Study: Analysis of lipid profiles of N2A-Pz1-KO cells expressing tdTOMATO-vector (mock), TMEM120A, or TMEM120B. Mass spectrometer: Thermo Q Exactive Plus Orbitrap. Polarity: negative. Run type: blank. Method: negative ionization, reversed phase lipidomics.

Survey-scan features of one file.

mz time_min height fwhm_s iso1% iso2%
309.2047 21.57 2.0e4 5 - -
373.9913 21.57 2.0e4 8 - -
243.1965 21.57 1.9e4 22 - -
212.9472 21.57 1.8e4 10 - -
395.9495 21.57 1.8e4 5 - -
422.2063 21.57 1.8e4 6 - -
208.0112 21.58 2.0e4 32 - -
299.2226 21.58 2.3e4 27 - -
344.1274 21.58 2.2e4 11 - -
708.8958 21.59 2.4e4 9 - -
564.9592 21.59 2.0e4 7 - -
340.9341 21.60 3.3e4 28 - -
260.9993 21.60 2.1e4 35 - -
455.9945 21.60 2.1e4 40 - -
645.2604 21.60 2.0e4 6 - -
485.0040 21.61 2.5e4 18 - -
239.0954 21.62 4.8e4 3 - -
552.9068 21.62 2.2e4 26 - -
257.0514 21.63 2.5e4 71 - -
425.3634 21.63 2.1e4 27 - -
531.4686 21.63 2.0e4 33 - -
285.0830 21.63 1.9e4 13 - -
481.0214 21.63 1.7e4 5 - -
257.2397 21.64 6.7e4 7 - -
377.2695 21.64 2.6e4 21 - -
243.1237 21.64 2.4e4 20 - -
348.0185 21.64 2.3e4 43 - -
373.9914 21.64 2.2e4 4 - -
216.9558 21.64 2.1e4 14 - -
625.9186 21.64 1.9e4 7 - -
394.9756 21.64 1.8e4 7 - -
397.1584 21.64 1.7e4 3 - -
200.8589 21.65 2.6e4 40 - -
450.0090 21.65 2.5e4 23 - -
257.0042 21.65 2.2e4 10 - -
405.1032 21.65 2.1e4 23 - -
213.0151 21.65 1.8e4 3 - -
461.1589 21.65 1.8e4 4 - -
504.2163 21.65 1.8e4 18 - -
303.9724 21.65 2.1e4 23 - -
